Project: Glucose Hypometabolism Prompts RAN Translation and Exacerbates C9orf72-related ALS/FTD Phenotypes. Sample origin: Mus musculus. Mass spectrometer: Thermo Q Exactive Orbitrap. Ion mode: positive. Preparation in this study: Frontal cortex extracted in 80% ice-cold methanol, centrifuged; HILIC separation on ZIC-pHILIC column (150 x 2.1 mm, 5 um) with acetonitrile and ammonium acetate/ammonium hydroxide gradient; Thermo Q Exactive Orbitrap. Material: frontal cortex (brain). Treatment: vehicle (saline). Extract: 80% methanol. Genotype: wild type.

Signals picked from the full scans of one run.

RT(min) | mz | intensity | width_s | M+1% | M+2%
0.21 | 136.061 | 5.1e5 | 40 | - | -
0.23 | 163.127 | 3.0e4 | 52 | - | -
0.33 | 163.139 | 3.0e4 | 38 | - | -
0.33 | 83.063 | 2.9e4 | 11 | - | -
0.78 | 136.061 | 4.4e5 | 23 | - | -
1.15 | 170.128 | 4.2e4 | 36 | - | -
1.24 | 136.061 | 4.1e5 | 41 | - | -
1.33 | 265.176 | 4.3e4 | 43 | - | -
1.58 | 100.112 | 1.9e5 | 29 | 9 | -
1.77 | 104.107 | 1.6e5 | 23 | - | -
1.90 | 86.162 | 3.2e4 | 10 | - | -
1.92 | 930.074 | 1.1e5 | 17 | 57 | -
1.92 | 399.249 | 1.1e5 | 14 | - | -
1.92 | 656.080 | 3.8e4 | 17 | - | -
1.92 | 995.610 | 2.7e4 | 8 | 118 | -
1.95 | 754.973 | 2.6e5 | 17 | - | -
1.95 | 684.762 | 7.3e4 | 16 | - | -
1.95 | 529.086 | 6.7e4 | 9 | - | -
1.95 | 973.598 | 5.9e4 | 14 | - | -
1.95 | 449.347 | 5.8e4 | 17 | - | -
1.95 | 233.189 | 3.7e4 | 8 | - | -
1.95 | 974.099 | 3.1e4 | 9 | - | -
1.95 | 91.111 | 2.8e4 | 10 | - | -
1.97 | 863.533 | 4.3e5 | 13 | 86 | -
1.97 | 640.401 | 3.8e5 | 12 | 83 | -
1.97 | 655.077 | 2.0e5 | 12 | 80 | -
1.97 | 435.281 | 1.7e5 | 6 | - | -
1.97 | 669.752 | 9.3e4 | 14 | 98 | -
1.97 | 465.634 | 7.5e4 | 14 | - | -
1.97 | 496.067 | 7.3e4 | 13 | - | -
1.97 | 518.080 | 6.6e4 | 10 | - | -
1.97 | 951.585 | 6.6e4 | 16 | 96 | -
1.97 | 507.324 | 6.1e4 | 9 | - | -
1.97 | 755.945 | 5.5e4 | 10 | - | -
1.97 | 528.836 | 5.4e4 | 9 | - | -
1.97 | 733.932 | 4.8e4 | 13 | 73 | -
1.97 | 88.609 | 4.2e4 | 10 | - | -
1.97 | 88.665 | 3.6e4 | 5 | - | -
1.97 | 316.283 | 3.3e4 | 12 | - | -
1.97 | 712.421 | 3.2e4 | 8 | - | -
1.97 | 81.326 | 3.0e4 | 12 | - | -
1.97 | 93.501 | 2.9e4 | 9 | - | -
1.99 | 625.726 | 5.1e5 | 13 | 80 | -
1.99 | 434.310 | 3.7e5 | 21 | - | -
1.99 | 907.559 | 2.1e5 | 13 | 85 | -
1.99 | 450.625 | 1.4e5 | 16 | - | -
1.99 | 495.816 | 1.2e5 | 10 | - | -
1.99 | 507.073 | 1.1e5 | 8 | - | -
1.99 | 755.473 | 7.7e4 | 16 | - | -
1.99 | 473.297 | 7.3e4 | 14 | 44 | -
1.99 | 81.327 | 6.5e4 | 12 | - | -
1.99 | 517.829 | 5.7e4 | 6 | - | -
1.99 | 699.103 | 4.7e4 | 9 | 114 | -
1.99 | 667.894 | 4.3e4 | 16 | - | -
1.99 | 81.270 | 4.0e4 | 13 | - | -
1.99 | 76.491 | 3.5e4 | 10 | - | -
1.99 | 78.937 | 3.4e4 | 10 | - | -
1.99 | 76.434 | 3.2e4 | 13 | - | -
1.99 | 91.055 | 3.2e4 | 9 | - | -
2.01 | 885.546 | 3.0e5 | 14 | 80 | -
2.01 | 304.174 | 2.7e5 | 14 | 13 | -
2.01 | 71.488 | 1.5e5 | 14 | - | -
2.01 | 73.934 | 1.4e5 | 16 | - | -
2.01 | 76.380 | 1.4e5 | 14 | - | -
2.01 | 78.826 | 1.2e5 | 14 | - | -
2.01 | 929.572 | 1.2e5 | 12 | - | -
2.01 | 81.271 | 1.0e5 | 14 | - | -
2.01 | 73.989 | 9.2e4 | 14 | - | -
2.01 | 71.544 | 9.1e4 | 14 | - | -
2.01 | 76.435 | 8.9e4 | 13 | - | -
2.01 | 398.240 | 8.7e4 | 17 | - | -
2.01 | 83.717 | 8.6e4 | 13 | - | -
2.01 | 78.881 | 8.4e4 | 12 | - | -
2.01 | 684.427 | 8.4e4 | 10 | - | -
2.01 | 458.957 | 7.2e4 | 9 | - | -
2.01 | 487.972 | 6.8e4 | 13 | - | -
2.01 | 518.331 | 6.5e4 | 9 | - | -
2.01 | 86.163 | 6.4e4 | 12 | - | -
2.01 | 83.773 | 6.0e4 | 12 | - | -
2.01 | 73.933 | 5.9e4 | 13 | - | -
2.01 | 71.487 | 5.6e4 | 13 | - | -
2.01 | 458.622 | 5.2e4 | 13 | - | -
2.01 | 76.378 | 5.1e4 | 14 | - | -
2.01 | 86.219 | 4.9e4 | 10 | - | -
2.01 | 623.868 | 4.9e4 | 17 | - | -
2.01 | 645.880 | 4.5e4 | 17 | - | -
2.01 | 500.377 | 4.4e4 | 13 | - | -
2.01 | 78.824 | 4.3e4 | 13 | - | -
2.01 | 524.650 | 3.8e4 | 6 | - | -
2.01 | 443.946 | 3.7e4 | 6 | - | -
2.01 | 71.599 | 3.4e4 | 8 | - | -
2.01 | 73.988 | 3.4e4 | 13 | - | -
2.01 | 83.716 | 3.4e4 | 13 | - | -
2.01 | 74.045 | 3.4e4 | 9 | - | -
2.01 | 421.315 | 3.2e4 | 10 | - | -
2.01 | 78.880 | 3.2e4 | 13 | - | -
2.01 | 71.543 | 3.1e4 | 12 | - | -
2.01 | 390.211 | 3.0e4 | 9 | - | -
2.01 | 83.829 | 3.0e4 | 6 | - | -
2.01 | 81.383 | 2.8e4 | 6 | - | -
2.01 | 83.772 | 2.8e4 | 9 | - | -
2.03 | 366.283 | 2.7e5 | 14 | 15 | -
2.03 | 343.186 | 1.2e5 | 14 | - | -
2.03 | 887.050 | 7.0e4 | 13 | - | -
2.03 | 404.217 | 6.9e4 | 21 | - | -
2.03 | 149.095 | 3.9e4 | 14 | - | -
2.05 | 450.291 | 4.2e5 | 13 | - | -
2.05 | 291.215 | 4.1e5 | 12 | 15 | -
2.05 | 434.946 | 3.3e5 | 12 | - | -
2.05 | 465.300 | 2.4e5 | 14 | - | -
2.05 | 316.319 | 2.2e5 | 21 | - | -
2.05 | 435.314 | 1.1e5 | 22 | - | -
2.05 | 87.044 | 9.6e4 | 12 | - | -
2.05 | 480.310 | 9.5e4 | 13 | - | -
2.05 | 387.191 | 9.2e4 | 17 | - | -
2.05 | 435.615 | 6.7e4 | 12 | - | -
2.05 | 689.906 | 5.8e4 | 13 | - | -
2.05 | 685.096 | 5.4e4 | 13 | - | -
2.05 | 354.283 | 3.9e4 | 16 | - | -
2.05 | 286.200 | 3.3e4 | 8 | - | -
2.07 | 489.312 | 4.2e5 | 18 | 42 | -
2.07 | 442.335 | 3.3e5 | 16 | 25 | -
2.07 | 195.137 | 2.6e5 | 14 | - | -
2.07 | 367.267 | 2.3e5 | 16 | - | -
2.07 | 445.286 | 1.5e5 | 17 | - | -
2.07 | 289.236 | 9.4e4 | 16 | - | -
2.07 | 310.221 | 7.8e4 | 13 | - | -
2.07 | 181.121 | 6.8e4 | 17 | - | -
2.07 | 333.298 | 5.7e4 | 18 | - | -
2.07 | 517.657 | 5.5e4 | 4 | - | -
2.07 | 155.106 | 5.5e4 | 8 | - | -
2.07 | 145.122 | 5.4e4 | 13 | - | -
2.07 | 960.589 | 4.6e4 | 17 | - | -
2.07 | 313.197 | 4.4e4 | 12 | - | -
2.07 | 821.512 | 4.3e4 | 16 | - | -
2.07 | 296.242 | 3.9e4 | 6 | - | -
2.07 | 272.184 | 3.7e4 | 9 | - | -
2.07 | 352.231 | 3.6e4 | 8 | - | -
2.07 | 368.262 | 3.1e4 | 6 | - | -
2.10 | 467.299 | 2.1e5 | 19 | 42 | -
2.10 | 230.174 | 1.3e5 | 13 | - | -
2.10 | 322.184 | 9.1e4 | 13 | - | -
2.10 | 340.268 | 8.9e4 | 14 | - | -
2.10 | 258.169 | 5.2e4 | 13 | - | -
2.10 | 253.178 | 5.0e4 | 17 | - | -
2.12 | 250.200 | 3.2e5 | 12 | 13 | -
2.12 | 389.249 | 1.5e5 | 16 | - | -
2.12 | 265.200 | 8.5e4 | 13 | - | -
2.12 | 282.226 | 8.3e4 | 13 | - | -
2.12 | 235.153 | 8.0e4 | 10 | - | -
2.12 | 240.231 | 7.6e4 | 59 | - | -
2.12 | 244.153 | 7.5e4 | 9 | - | -
2.12 | 293.194 | 6.6e4 | 13 | - | -
2.12 | 252.180 | 5.3e4 | 9 | - | -
2.12 | 286.273 | 4.7e4 | 26 | - | -
2.12 | 157.122 | 4.5e4 | 9 | - | -
2.12 | 270.205 | 3.8e4 | 26 | - | -
2.12 | 784.486 | 3.3e4 | 10 | - | -
2.12 | 872.538 | 2.9e4 | 12 | - | -
2.14 | 332.295 | 2.9e5 | 19 | - | -
2.14 | 271.114 | 1.8e5 | 10 | - | -
2.14 | 423.273 | 1.3e5 | 17 | 31 | -
2.14 | 324.237 | 9.7e4 | 13 | - | -
2.14 | 512.328 | 9.0e4 | 21 | - | -
2.14 | 191.163 | 8.6e4 | 14 | - | -
2.14 | 278.159 | 7.8e4 | 13 | - | -
2.14 | 250.177 | 7.5e4 | 22 | - | -
2.14 | 490.315 | 6.8e4 | 13 | - | -
2.14 | 183.077 | 6.7e4 | 8 | - | -
2.14 | 187.096 | 6.0e4 | 8 | - | -
2.14 | 123.080 | 5.9e4 | 26 | - | -
2.14 | 368.272 | 5.4e4 | 8 | - | -
2.14 | 916.563 | 5.1e4 | 9 | - | -
2.14 | 72.071 | 4.7e4 | 17 | - | -
2.14 | 317.323 | 4.6e4 | 16 | - | -
2.14 | 255.157 | 3.6e4 | 9 | - | -
2.14 | 239.163 | 3.3e4 | 14 | - | -
2.16 | 228.195 | 5.1e5 | 20 | 15 | -
2.16 | 332.314 | 2.1e5 | 25 | 20 | -
2.16 | 445.788 | 8.2e4 | 18 | - | -
2.16 | 274.163 | 6.1e4 | 13 | - | -
2.16 | 740.460 | 3.8e4 | 12 | - | -
2.16 | 178.158 | 3.6e4 | 8 | - | -
2.18 | 219.122 | 3.4e5 | 10 | - | -
2.18 | 207.158 | 2.5e5 | 10 | - | -
2.18 | 280.114 | 2.2e5 | 9 | - | -
2.18 | 288.282 | 1.9e5 | 16 | - | -
2.18 | 224.185 | 1.2e5 | 12 | - | -
2.18 | 455.187 | 1.0e5 | 8 | - | -
2.18 | 255.062 | 1.0e5 | 10 | - | -
2.18 | 241.104 | 9.5e4 | 10 | - | -
2.18 | 222.184 | 8.8e4 | 18 | - | -
2.18 | 401.260 | 8.0e4 | 18 | 46 | -
2.18 | 192.174 | 6.5e4 | 16 | - | -
2.18 | 379.247 | 6.4e4 | 19 | - | -
2.18 | 242.174 | 5.5e4 | 21 | - | -
2.18 | 238.179 | 5.0e4 | 29 | - | -
2.18 | 256.189 | 4.8e4 | 23 | - | -
2.18 | 210.184 | 4.8e4 | 18 | - | -
2.18 | 468.302 | 4.5e4 | 16 | - | -
